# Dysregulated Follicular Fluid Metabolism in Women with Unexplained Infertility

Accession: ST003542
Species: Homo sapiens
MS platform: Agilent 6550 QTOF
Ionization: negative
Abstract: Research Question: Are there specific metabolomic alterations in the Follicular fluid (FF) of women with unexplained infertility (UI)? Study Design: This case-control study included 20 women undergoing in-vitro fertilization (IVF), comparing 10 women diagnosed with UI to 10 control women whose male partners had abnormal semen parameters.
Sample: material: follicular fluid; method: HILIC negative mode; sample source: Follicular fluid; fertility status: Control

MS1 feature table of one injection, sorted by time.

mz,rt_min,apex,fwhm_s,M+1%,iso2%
450.823,21.71,5.1e2,8,-,-
238.880,21.71,4.6e2,14,-,-
276.881,21.74,6.7e2,27,-,-
231.865,21.74,6.3e2,8,-,-
241.892,21.74,4.6e2,28,-,-
312.880,21.75,9.1e2,9,-,-
450.828,21.75,5.2e2,8,-,-
246.998,21.75,4.7e2,14,-,-
128.891,21.77,9.1e2,44,-,-
265.824,21.77,7.6e2,19,-,-
209.833,21.77,6.4e2,61,-,-
296.834,21.77,5.9e2,13,-,-
113.024,21.77,4.3e2,12,-,-
220.896,21.77,4.3e2,11,-,-
210.947,21.77,3.8e2,33,-,-
428.846,21.77,3.3e2,12,-,-
234.882,21.80,8.7e2,11,-,-
190.891,21.80,7.5e2,63,-,-
179.839,21.80,6.1e2,10,-,-
200.923,21.80,5.8e2,17,-,-
224.836,21.80,4.2e2,13,-,-
412.877,21.80,3.9e2,17,-,-
159.857,21.82,8.5e2,6,-,-
183.914,21.82,7.3e2,6,-,-
172.958,21.84,5.1e2,13,-,-
314.893,21.85,1.2e3,29,-,-
268.871,21.85,1.1e3,19,-,-
206.969,21.85,5.8e2,21,-,-
158.892,21.85,5.2e2,10,-,-
252.892,21.85,5.2e2,41,-,-
230.955,21.85,5.1e2,55,-,-
220.806,21.85,3.4e2,10,-,-
612.146,21.85,3.1e2,8,-,-
189.869,21.87,4.5e2,9,-,-
261.806,21.87,3.9e2,18,-,-
127.002,21.87,3.1e2,6,-,-
288.807,21.89,4.2e2,23,-,-
350.793,21.89,3.9e2,11,-,-
214.881,21.91,7.2e2,26,-,-
138.915,21.91,6.9e2,14,-,-
281.845,21.91,3.7e2,28,-,-
228.960,21.91,3.3e2,22,-,-
168.948,21.95,6.9e2,40,-,-
220.844,21.95,5.2e2,8,-,-
160.939,21.95,4.9e2,10,-,-
218.809,21.95,2.7e2,9,-,-
318.873,21.97,6.0e2,18,-,-
183.913,21.97,4.0e2,10,-,-
456.844,21.97,2.9e2,9,-,-
268.866,22.00,9.0e2,13,-,-
225.896,22.00,4.8e2,13,-,-
217.865,22.00,4.7e2,11,-,-
200.918,22.00,4.7e2,14,-,-
283.260,22.00,4.6e2,25,-,-
313.879,22.00,3.4e2,15,-,-
256.955,22.00,3.3e2,17,-,-
150.947,22.00,3.2e2,9,-,-
312.881,22.02,8.3e2,31,-,-
280.796,22.02,6.2e2,17,-,-
265.849,22.02,5.5e2,27,-,-
315.833,22.02,5.5e2,52,-,-
146.937,22.02,4.1e2,10,-,-
214.875,22.04,4.9e2,16,-,-
185.878,22.04,3.4e2,8,-,-
256.875,22.05,9.4e2,12,-,-
181.896,22.05,6.7e2,44,-,-
130.886,22.05,6.7e2,11,-,-
294.831,22.05,6.4e2,11,-,-
239.901,22.05,6.0e2,39,-,-
247.041,22.05,6.0e2,14,-,-
352.785,22.05,3.4e2,18,-,-
166.923,22.07,1.2e3,73,-,-
326.828,22.07,5.2e2,12,-,-
238.876,22.07,3.6e2,8,-,-
150.860,22.09,5.7e2,10,-,-
182.953,22.09,3.4e2,12,-,-
410.812,22.09,3.2e2,8,-,-
202.930,22.09,3.1e2,10,-,-
316.878,22.10,4.0e2,10,-,-
146.961,22.10,3.9e2,15,-,-
332.848,22.13,4.0e2,11,-,-
137.025,22.13,3.6e2,20,-,-
394.844,22.13,3.1e2,12,-,-
265.826,22.15,7.3e2,25,-,-
126.881,22.15,3.7e2,11,-,-
170.987,22.15,2.8e2,9,-,-
234.840,22.17,5.0e2,11,-,-
158.898,22.17,4.5e2,12,-,-
140.918,22.17,4.3e2,10,-,-
163.004,22.17,3.9e2,16,-,-
282.791,22.20,4.4e2,45,-,-
143.886,22.22,7.3e2,68,-,-
381.811,22.22,3.6e2,17,-,-
225.829,22.23,6.3e2,11,-,-
231.863,22.23,5.5e2,12,-,-
286.809,22.23,3.4e2,9,-,-
171.020,22.23,3.0e2,19,-,-
174.888,22.23,2.8e2,10,-,-
162.019,22.27,6.1e2,44,-,-
192.887,22.28,5.7e2,44,-,-
315.833,22.28,5.6e2,16,-,-
138.864,22.28,5.1e2,19,-,-
310.880,22.28,4.4e2,54,-,-
264.824,22.30,4.4e2,8,-,-
225.825,22.30,4.2e2,16,-,-
123.008,22.30,4.1e2,16,-,-
163.841,22.33,1.2e3,84,-,-
116.927,22.33,1.0e3,100,-,-
314.878,22.33,8.7e2,11,-,-
152.977,22.33,5.9e2,46,-,-
140.916,22.33,5.2e2,10,-,-
183.913,22.33,4.8e2,10,-,-
186.939,22.33,4.4e2,10,-,-
236.872,22.33,4.4e2,33,-,-
206.972,22.33,3.6e2,12,-,-
146.938,22.33,2.7e2,8,-,-
167.834,22.35,9.3e2,15,-,-
158.978,22.35,7.7e2,96,-,-
172.887,22.35,6.8e2,11,-,-
314.904,22.35,5.9e2,8,-,-
316.829,22.36,4.1e2,9,-,-
234.911,22.36,4.0e2,12,-,-
291.029,22.36,3.5e2,34,-,-
411.651,22.36,3.3e2,10,-,-
256.875,22.40,6.3e2,24,-,-
185.882,22.40,3.4e2,17,-,-
317.098,22.41,5.0e2,30,-,-
210.948,22.41,4.8e2,16,-,-
276.883,22.41,4.5e2,20,-,-
261.807,22.41,3.8e2,11,-,-
138.916,22.43,8.9e2,37,-,-
222.842,22.43,8.6e2,39,-,-
264.830,22.43,4.4e2,8,-,-
296.833,22.43,4.3e2,7,-,-
234.880,22.45,7.0e2,20,-,-
187.873,22.45,6.4e2,45,-,-
305.818,22.45,4.0e2,9,-,-
166.924,22.46,9.8e2,13,-,-
128.888,22.46,8.0e2,17,-,-
247.039,22.46,7.3e2,36,-,-
272.841,22.48,1.1e3,17,-,-
294.838,22.48,5.3e2,14,-,-
126.882,22.48,4.2e2,6,-,-
280.790,22.48,4.1e2,17,-,-
127.003,22.48,3.1e2,8,-,-
127.869,22.50,1.0e3,67,-,-
265.848,22.50,6.3e2,5,-,-
163.001,22.50,3.8e2,9,-,-
272.838,22.53,9.7e2,14,-,-
214.880,22.53,5.6e2,10,-,-
290.851,22.53,4.7e2,21,-,-
208.915,22.53,4.4e2,35,-,-
187.870,22.53,4.4e2,17,-,-
182.954,22.53,4.0e2,8,-,-
247.857,22.53,3.9e2,10,-,-
150.861,22.53,3.3e2,11,-,-
200.923,22.54,5.4e2,11,-,-
328.823,22.54,3.8e2,12,-,-
582.119,22.54,3.1e2,9,-,-
232.839,22.56,8.6e2,23,-,-
265.843,22.56,7.0e2,8,-,-
120.937,22.56,5.5e2,58,-,-
138.869,22.56,4.3e2,16,-,-
612.149,22.56,3.3e2,16,-,-
225.829,22.59,6.6e2,22,-,-
274.887,22.59,6.6e2,20,-,-
315.833,22.59,6.2e2,15,-,-
274.831,22.59,4.8e2,21,-,-
110.908,22.61,6.5e2,32,-,-
217.859,22.61,6.2e2,17,-,-
151.919,22.61,4.2e2,16,-,-
633.091,22.61,3.0e2,10,-,-
316.830,22.63,4.9e2,20,-,-
252.858,22.63,4.5e2,16,-,-
164.956,22.64,6.7e2,23,-,-
184.947,22.64,6.6e2,42,-,-
228.960,22.64,5.5e2,16,-,-
252.854,22.64,5.3e2,10,-,-
218.900,22.64,4.2e2,8,-,-
114.988,22.64,3.7e2,8,-,-
238.877,22.64,3.6e2,10,-,-
225.897,22.66,4.6e2,16,-,-
119.914,22.68,5.0e2,53,-,-
165.839,22.68,4.8e2,27,-,-
210.948,22.68,3.7e2,8,-,-
182.898,22.68,3.1e2,12,-,-
231.867,22.69,5.6e2,16,-,-
192.887,22.69,5.1e2,23,-,-
210.865,22.69,4.5e2,43,-,-
280.793,22.69,3.7e2,12,-,-
288.811,22.69,3.7e2,12,-,-
222.838,22.72,5.3e2,9,-,-
180.900,22.72,4.5e2,18,-,-
150.948,22.72,3.3e2,7,-,-
274.835,22.74,5.5e2,9,-,-
138.919,22.76,7.3e2,8,-,-
179.841,22.76,6.9e2,80,-,-
256.957,22.76,3.8e2,16,-,-
218.911,22.76,3.7e2,9,-,-
116.928,22.79,7.1e2,6,-,-
312.867,22.79,6.0e2,14,-,-
235.925,22.82,3.4e2,8,-,-
265.831,22.84,5.4e2,8,-,-
214.871,22.84,5.3e2,10,-,-
179.839,22.87,7.4e2,6,-,-
151.920,22.89,4.6e2,8,-,-
121.029,22.89,4.1e2,10,-,-
